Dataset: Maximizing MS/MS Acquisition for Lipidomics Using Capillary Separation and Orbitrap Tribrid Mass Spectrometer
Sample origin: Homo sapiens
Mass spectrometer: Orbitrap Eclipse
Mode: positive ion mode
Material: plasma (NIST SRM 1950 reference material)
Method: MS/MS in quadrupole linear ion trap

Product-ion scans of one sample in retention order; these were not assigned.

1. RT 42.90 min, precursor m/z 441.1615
398.9101 4
381.2111 14
370.7210 11
356.9980 11
352.0990 37
341.2390 4
181.0760 6
158.9080 3
152.9401 4
111.0321 3
102.1040 3
98.9790 100

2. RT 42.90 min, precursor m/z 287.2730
269.2180 33
217.0910 22
213.1801 12
191.1671 24
189.1870 33
175.0891 100
173.0870 12
171.2230 12
162.9861 17
161.1471 42
151.1991 14
149.0730 22
147.0520 85
135.0571 87
133.0531 76
125.0421 20
122.9750 40
121.1151 61
119.1421 30
117.0680 21
111.1371 42
108.9730 66
106.9630 35
105.0660 45
99.0201 94
95.0980 86
93.0120 37
91.0121 13
85.0171 14
81.0530 77
79.1061 19
72.9500 13
69.0780 68
66.9840 19
56.9430 39
54.9400 28

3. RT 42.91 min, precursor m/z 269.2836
99.0281 100
83.1020 3
81.0810 5
68.9960 3
56.9900 5
54.9170 29

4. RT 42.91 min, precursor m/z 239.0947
226.7690 5
225.0760 6
222.0771 100
216.8430 6
212.0690 6
211.0820 7
204.9060 8
198.1210 11
195.1430 7
188.0400 6
177.1920 6
176.1491 12
169.8410 6
166.9800 8
163.8960 6
156.1220 8
149.9800 7
149.0861 7
142.0020 5
118.9810 8
117.0680 7
111.0380 9
109.9200 6
105.0071 12
97.0460 13
92.0501 19
90.9480 31
89.1100 7
86.0080 6
84.9110 6
82.9940 17
80.9540 10
73.8920 8
72.9811 30
68.9840 16
57.0800 17

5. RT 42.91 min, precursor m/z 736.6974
718.7440 7
701.7801 4
658.8541 36
651.2400 6
630.8200 6
620.7090 12
620.3130 9
619.8420 4
616.8500 7
608.8810 5
604.5920 5
593.0880 5
587.0211 9
578.0600 8
553.1050 12
551.5550 11
537.6700 4
525.8771 6
517.7390 5
510.8710 17
495.4271 16
441.4920 5
437.1100 10
427.1891 12
425.8930 6
394.4120 5
271.1410 9
270.8120 7
264.1331 6
229.0380 7
184.0370 56
162.9970 6
100.0141 14
97.0781 6
88.1220 100
73.9610 22

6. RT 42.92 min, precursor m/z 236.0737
219.0921 100
218.0340 5
208.1581 6
180.0451 52
179.1371 12
178.8020 5
176.0381 4
174.0340 3
170.9951 3
158.9600 5
145.9400 3
140.9830 47
135.0530 10
133.0790 6
124.0220 6
123.0271 4
107.1040 3
105.0471 8
104.0890 28
102.0921 11
101.0981 3
95.0660 32
77.0281 10
74.0260 11
58.9660 7
57.9520 13
56.9940 56
55.9940 13
42.9080 3

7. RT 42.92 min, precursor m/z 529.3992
511.3930 14
284.2341 4
183.9921 100
104.0070 65
103.0710 9
86.0980 4

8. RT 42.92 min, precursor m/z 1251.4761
1201.0961 10
703.0240 9
699.1940 12
681.1010 7
656.9351 15
622.8860 9
620.8801 100
620.3840 15
597.0281 9
539.8490 8
539.0620 26
538.0740 13
525.8871 15
523.8110 14
511.8860 27
510.7821 14
497.0630 15
496.7491 20
483.9570 13
482.7560 13
470.8661 11
469.8470 25
464.7440 10
460.7980 8
456.7780 10
454.7260 9
434.7151 9
426.4130 10
413.0221 9
412.4190 8
384.9601 11
369.4170 12
356.8031 16
355.9470 8
215.0910 12
173.0570 8

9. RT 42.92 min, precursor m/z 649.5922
631.6741 40
629.6640 15
593.3800 15
550.0010 60
523.1060 37
465.8490 20
441.3650 17
423.8661 22
423.3741 16
401.3730 15
395.3581 19
387.3400 25
373.4510 93
369.3791 26
361.2580 42
347.2970 43
339.2520 20
329.1410 16
307.2870 21
285.1790 16
263.0571 19
257.2650 18
249.0810 15
205.2191 15
160.9330 19
148.9870 16
138.1830 16
135.0620 33
123.1140 16
109.1440 62
95.0600 49
85.0690 26
83.0471 15
81.0111 100
68.9780 24
66.9870 18

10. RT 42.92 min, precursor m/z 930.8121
930.8120 100
845.5780 8
818.7160 11
810.4870 14
803.4350 10
781.9261 16
760.6201 19
734.1930 12
715.7220 10
708.4120 10
692.7930 9
653.9551 14
633.8000 10
630.5480 13
629.4440 10
606.7340 8
605.5140 14
600.6560 11
577.3300 10
575.4670 27
569.3000 10
567.1990 8
538.9611 9
495.7870 8
335.1260 8
334.1011 11
313.7921 12
298.2070 8
269.0121 10
232.8140 9
206.2100 9
135.1181 35
132.9360 12
110.9770 12
107.1300 9
95.0050 11

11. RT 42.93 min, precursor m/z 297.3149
283.0220 15
281.0850 12
279.1901 5
265.0830 5
255.0830 3
251.1140 5
236.8591 6
229.0900 13
227.0750 100
225.9171 8
225.1001 30
199.2340 5
181.0700 6
174.9370 3
152.9781 5
149.0161 4
139.1170 6
135.1290 6
133.0670 4
120.9410 6
109.0901 9
107.0520 7
97.0660 9
95.0020 8
93.0480 10
91.0421 28
84.9660 7
82.9431 8
81.1040 18
75.0540 5
72.9730 25
71.0490 13
69.0520 20
66.9870 4
57.0690 27
54.9900 25

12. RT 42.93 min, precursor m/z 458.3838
441.1681 5
405.3180 5
387.7950 5
385.0421 7
367.2070 4
358.7591 5
358.3920 5
356.3820 4
355.9420 4
348.9611 8
329.0871 4
322.6760 4
315.0941 10
308.2180 78
295.1220 5
291.1920 6
285.0850 4
283.2080 4
249.8180 6
216.9691 16
203.1210 46
198.9311 11
185.0961 13
181.0200 41
161.0081 4
153.1330 11
139.0511 5
135.0941 4
133.0760 10
127.1280 100
123.0850 11
120.9140 4
102.0840 10
88.1090 37
80.9070 9
57.0090 8

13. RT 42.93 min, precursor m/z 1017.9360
945.3470 8
939.8490 9
937.0901 11
932.6660 12
647.6530 9
638.6720 7
621.8460 9
592.4630 8
567.9340 7
557.4450 8
529.2120 8
474.1001 9
452.0941 8
369.7900 27
369.3060 100
301.2720 7
287.2510 11
275.1480 7
259.1680 7
255.0680 12
243.1660 13
229.2371 9
217.2460 14
201.1180 12
189.0631 20
163.1520 19
161.0970 28
158.8511 12
147.1680 27
134.9990 18
133.1691 8
121.0921 11
108.9171 10
97.1330 13
85.0540 10
80.9030 10

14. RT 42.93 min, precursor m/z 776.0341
716.0270 49
610.9840 6
606.0051 39
591.9150 21
578.9780 57
564.8400 18
563.9620 7
553.0010 19
542.9841 48
541.9431 10
537.8810 6
526.9850 19
525.9330 9
521.9821 4
515.8071 15
514.9290 45
511.8750 6
510.9450 100
509.9780 6
495.8640 11
484.7950 8
483.8061 31
472.7900 8
468.8990 55
467.7670 7
442.9041 7
441.8440 29
440.7300 5
426.7990 53
425.7570 6
414.8100 5
400.8091 13
399.7550 18
396.7100 5
384.8061 50
356.7610 23

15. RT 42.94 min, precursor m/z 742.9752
701.5781 15
700.8661 28
619.9850 100
619.5930 11
619.2191 15
578.0170 26
577.5630 11
564.8730 12
538.0961 91
537.7200 49
525.1490 10
524.6860 23
510.9171 97
510.5591 11
509.6930 11
496.2590 24
495.8850 81
494.9431 13
482.7321 11
469.3590 14
469.0000 15
468.6960 26
467.8490 28
453.8090 81
452.8610 13
440.7331 27
426.6870 38
425.6761 21
422.8550 12
412.1910 11
411.6671 46
383.8451 30
355.9090 17
302.0181 10
184.1160 57
156.1570 11

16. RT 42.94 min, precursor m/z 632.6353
632.6290 27
614.7840 4
550.9510 27
523.8580 12
508.9140 14
482.9120 3
481.9141 7
466.8330 26
440.7330 5
439.8150 6
439.0070 3
425.3801 10
424.7630 21
398.8160 4
398.2621 3
397.8830 4
383.7361 3
383.0310 11
382.6880 16
354.7780 10
282.1430 9
264.3300 100
252.0880 5

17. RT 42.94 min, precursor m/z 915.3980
915.3951 30
898.9220 23
853.3520 23
777.0610 19
771.4711 46
733.1490 19
701.3450 35
673.4080 20
662.9370 18
653.8290 21
647.6050 21
630.4650 30
630.0160 23
628.8871 21
627.5541 34
618.6461 68
617.7170 40
616.5000 100
615.4990 26
602.5460 59
601.9470 26
600.4731 19
592.5560 46
587.7410 23
577.6030 28
520.9420 20
520.2900 20
492.8420 20
463.1760 30
386.8200 73
359.1640 25
355.0380 19
245.2881 22
165.1290 50
142.0391 22
81.0420 29

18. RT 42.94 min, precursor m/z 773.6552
773.6511 7
713.9561 8
649.5430 6
604.0390 6
589.9100 6
577.0910 8
562.8860 4
561.9001 4
540.8950 7
534.7571 5
512.7471 5
508.9301 17
466.7130 11
439.8680 4
424.6820 8
382.8240 4
354.7431 4
225.0201 7
221.0071 4
185.0070 8
184.0880 100
124.9990 12
86.0620 5

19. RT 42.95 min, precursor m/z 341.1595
324.9370 31
283.2231 3
229.1390 4
193.1591 4
120.9920 4
99.0910 69
95.0380 4
91.0461 100
85.0890 7
83.0991 5
80.9501 6
75.0491 3
72.9311 86
71.0051 9
58.8900 3
57.0111 17
54.9620 9

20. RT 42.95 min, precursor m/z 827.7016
783.3591 5
768.6700 3
747.8250 4
686.4270 8
591.3160 9
577.9171 4
571.3680 16
551.4330 4
549.3830 16
545.7990 4
545.4700 6
523.8310 3
519.1760 3
509.9300 6
486.1041 5
482.3350 5
462.6550 5
459.5260 3
401.2040 4
341.2500 5
339.3111 16
338.9440 28
310.8860 10
299.2560 4
184.8221 9
184.0520 100
152.9730 5
147.0280 4
122.9790 5
86.0460 8

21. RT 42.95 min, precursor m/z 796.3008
613.6421 3
551.5660 8
537.6710 5
523.4450 10
184.9890 4
184.0491 100
102.0920 12
86.0610 5

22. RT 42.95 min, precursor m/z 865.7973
780.5801 65
721.5580 38
714.3500 21
605.6050 71
597.4150 40
594.4340 34
592.6090 94
591.7451 43
591.4250 24
580.5981 25
579.5450 57
578.9250 39
578.5000 30
577.6370 64
576.5310 47
575.2451 25
568.7470 44
568.3570 26
567.6711 100
567.0700 39
566.5580 60
565.4420 51
564.5360 26
562.4921 26
550.6510 39
550.3420 33
549.4780 47
152.9410 22
149.0701 23
146.9620 28
123.0110 35
109.0410 27
97.1291 23
95.0380 66
86.1140 22
81.0180 48

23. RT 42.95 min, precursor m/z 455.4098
446.4580 9
437.7431 8
437.2390 11
395.0330 13
385.8551 13
385.3640 11
372.1400 10
357.9631 18
357.2880 11
356.8490 8
356.0360 9
355.6741 21
322.9760 11
297.1100 14
270.8990 8
251.0431 13
231.0090 100
213.1520 31
203.1070 11
201.9380 18
185.1730 11
183.9690 14
167.0760 44
148.9400 12
135.1760 8
129.1480 19
125.0450 15
111.1500 18
100.9510 11
97.0690 12
95.0730 13
85.0060 8
83.0080 9
80.9431 13
71.0630 17
57.0170 12

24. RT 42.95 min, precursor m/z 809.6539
750.5630 8
626.5660 12
604.5441 4
185.0170 10
184.0650 100
146.9530 3
86.0620 5

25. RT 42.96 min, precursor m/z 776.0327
717.9470 91
608.1020 66
593.9810 39
580.9321 70
579.9111 15
566.8981 11
555.2290 19
554.8340 18
544.9230 74
543.7380 15
540.0521 10
529.0370 18
523.8380 13
517.9440 14
517.4010 18
516.7880 59
515.6940 11
512.9880 100
511.8381 15
497.7660 13
485.8040 52
484.9150 18
481.9290 13
470.8621 49
470.1560 15
468.7030 10
458.9231 11
443.8751 20
442.9231 10
429.1430 24
428.7720 28
427.7870 30
402.7700 19
401.6530 17
387.0010 30
358.9071 23

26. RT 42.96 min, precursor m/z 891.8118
835.7000 6
623.4810 7
618.7521 6
617.5201 7
606.5640 7
605.5750 20
604.5640 45
603.6880 45
602.5370 14
601.4431 8
594.9291 12
594.4460 27
593.6630 29
593.3340 21
592.5811 100
591.6540 68
591.1310 9
590.5460 42
589.5610 13
587.4811 6
577.6310 21
576.7681 10
575.5231 8
327.3720 7
267.1911 8
265.2510 11
149.0550 15
134.9211 12
133.0970 8
107.1390 8
97.1350 13
96.0010 7
95.0900 27
83.0921 8
81.9731 7
81.0470 16

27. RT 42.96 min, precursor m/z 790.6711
185.9991 14
185.0280 23
184.0851 100
142.0530 14
86.1010 7

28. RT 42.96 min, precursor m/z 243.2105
206.9881 17
201.1231 34
197.0280 28
187.1121 63
183.0880 18
175.0571 15
173.1180 38
165.0650 15
161.1750 45
160.8360 26
159.1521 31
149.1360 49
147.0850 100
145.1610 28
135.1040 85
133.1360 59
131.1440 22
123.0430 23
121.0550 27
113.1040 34
109.0660 63
107.1300 31
105.0350 50
102.0731 40
99.1230 13
97.0340 17
95.0770 80
93.0060 38
90.9570 13
85.0910 14
83.0940 15
81.0110 80
69.0660 17
66.9410 24
57.0391 65
54.9761 61

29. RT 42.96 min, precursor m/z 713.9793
671.8930 12
613.8760 15
604.0031 35
589.9860 28
587.8710 9
577.2040 11
576.8680 66
549.7720 9
540.8470 50
535.9370 9
535.0550 10
524.8970 9
523.9800 9
522.0190 9
520.7651 8
520.0140 9
513.8600 14
512.8090 59
512.4270 15
509.0360 100
493.9071 14
481.9460 28
466.8110 78
465.8381 8
452.7900 10
440.7291 14
439.9700 40
439.0591 7
424.7480 70
398.7510 13
397.7161 19
396.7500 15
395.7791 10
382.7710 93
355.2400 15
354.7020 21

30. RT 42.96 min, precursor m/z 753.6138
570.6520 6
186.0670 7
185.0641 25
184.0260 100
124.9990 4
86.0990 4

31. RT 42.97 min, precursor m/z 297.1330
283.0050 22
281.1030 13
279.1700 7
267.0310 4
237.1760 5
229.0220 14
226.9711 100
226.0490 15
225.0270 31
223.0220 5
213.1490 6
152.9560 4
149.1841 3
147.0511 3
139.0450 7
135.1070 5
132.9420 6
123.0100 4
121.0140 7
111.1360 7
97.0220 14
95.1100 9
93.0750 10
90.9911 31
85.0600 8
83.0270 11
81.0040 13
79.0180 5
75.0931 3
72.9881 9
71.0531 7
69.0080 12
56.9180 15
54.9821 8

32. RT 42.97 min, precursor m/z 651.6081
584.0140 19
551.9941 100
524.9600 30
510.0060 31
482.8300 23
467.8571 51
443.5090 18
425.8170 37
375.3421 24
371.4200 22
335.3270 21
287.3500 17
275.2120 25
265.2390 22
264.2620 24
245.1500 17
219.1720 17
207.1451 23
179.0920 19
177.1630 19
175.0171 17
165.1390 36
162.9910 18
149.1950 48
137.0580 17
135.0991 56
123.0870 29
121.0601 28
111.0350 17
109.1480 59
107.1030 22
97.0480 36
95.1220 87
83.1060 28
81.0890 68
68.9430 25

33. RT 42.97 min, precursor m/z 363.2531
250.9471 10
202.0740 5
148.9861 100
145.0721 4
122.9260 4
102.1310 4
89.0170 4
56.9600 36

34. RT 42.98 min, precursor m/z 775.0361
715.3600 10
714.9860 16
636.8561 4
605.0280 25
590.9500 9
577.9740 22
563.8820 5
563.0780 6
552.0040 12
541.8870 31
525.9790 8
524.9360 6
522.8080 4
513.8090 20
510.3321 5
509.9070 43
509.0280 4
494.7580 8
482.8390 12
467.8911 30
466.8690 9
441.7730 7
440.7141 12
425.8720 22
424.7190 5
422.7691 4
399.8210 6
398.9791 7
398.4460 4
397.8020 4
383.6671 22
383.1291 4
355.7590 8
315.2921 100
314.2501 60
184.0180 11

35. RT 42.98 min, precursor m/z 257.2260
239.0091 26
229.0540 23
210.9940 22
201.1351 74
199.0991 23
187.1540 33
183.0131 23
175.1100 58
163.0450 21
161.1100 71
159.0720 40
149.0491 67
147.0791 83
145.1280 20
142.0260 40
136.0520 19
135.0520 67
133.0370 37
123.0100 24
121.0060 57
109.0780 68
108.0410 22
105.0700 18
99.0650 19
97.1141 24
95.0770 84
93.0800 21
90.9931 21
89.0630 26
84.9390 26
83.0151 26
70.9221 28
69.0050 43
67.0380 24
56.9730 100
54.9870 35

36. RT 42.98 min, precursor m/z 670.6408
652.4821 46
635.4910 25
505.0440 34
429.2180 35
373.7350 50
373.3040 100
372.7320 30
372.3670 93
371.3420 85
334.7451 30
300.9980 25
264.0300 24
263.2520 36
261.3010 42
246.1880 38
245.2180 59
218.0421 34
216.8940 24
205.2040 37
191.0900 24
180.0950 40
177.9920 45
165.1150 27
149.1470 51
136.1530 40
135.0390 54
125.0661 35
119.1521 38
111.1340 29
102.1201 37
97.0830 78
95.0550 92
83.0040 49
82.0220 62
81.1000 69
68.9120 24

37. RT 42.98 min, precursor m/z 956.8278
821.7270 13
779.3521 25
725.5980 10
671.4830 13
656.6741 19
655.6750 20
649.4370 14
627.5701 12
620.7850 9
607.3750 20
605.8210 11
602.0000 26
599.5550 11
577.4180 22
575.6330 14
527.8040 11
508.6200 13
465.9970 12
365.2660 18
356.1710 10
339.3150 13
321.1461 12
319.0951 11
313.2060 13
269.9120 11
252.2720 9
245.7250 9
235.2290 9
184.0690 11
120.9421 16
119.0170 9
101.9860 81
100.0100 100
96.9310 20
84.8681 11
83.0591 30

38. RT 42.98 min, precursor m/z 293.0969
278.8761 7
275.0140 7
265.0430 10
257.2860 6
251.1020 7
247.2990 3
237.0310 7
223.1290 4
218.9601 4
216.9881 3
209.0770 7
205.1820 5
197.0560 11
193.1370 9
191.1350 6
163.0711 6
150.9620 3
149.0200 30
136.9270 3
135.0891 4
130.9670 5
122.9750 100
121.0790 4
111.1100 3
102.0911 4
101.0410 81
84.9970 3
82.9870 5
81.0990 5
71.0380 9
58.9530 12
56.9840 9

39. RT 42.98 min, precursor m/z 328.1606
310.0621 5
286.1380 4
243.9330 3
243.0851 4
239.0721 100
233.7900 6
233.1110 5
230.0931 5
226.9411 5
224.9541 30
221.1250 81
175.0381 3
153.0080 3
110.9710 4
98.8910 17
90.9400 8
85.0550 4
73.0490 7
56.9940 18

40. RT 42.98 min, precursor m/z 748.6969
731.2001 5
730.5800 5
713.5950 4
675.8300 9
626.1770 6
624.7550 17
607.6830 4
578.5380 4
519.0281 4
510.8240 5
495.4440 3
491.3390 4
473.2010 5
439.1821 4
407.2140 4
385.9531 4
385.3340 15
383.8200 3
374.3370 4
370.2890 4
364.2740 4
281.1471 4
252.0580 5
186.1930 3
185.0021 9
184.0180 100
173.2030 3
143.1210 4
102.0330 3
100.0370 66
88.0320 6
85.9720 6
83.1010 10
74.0860 19
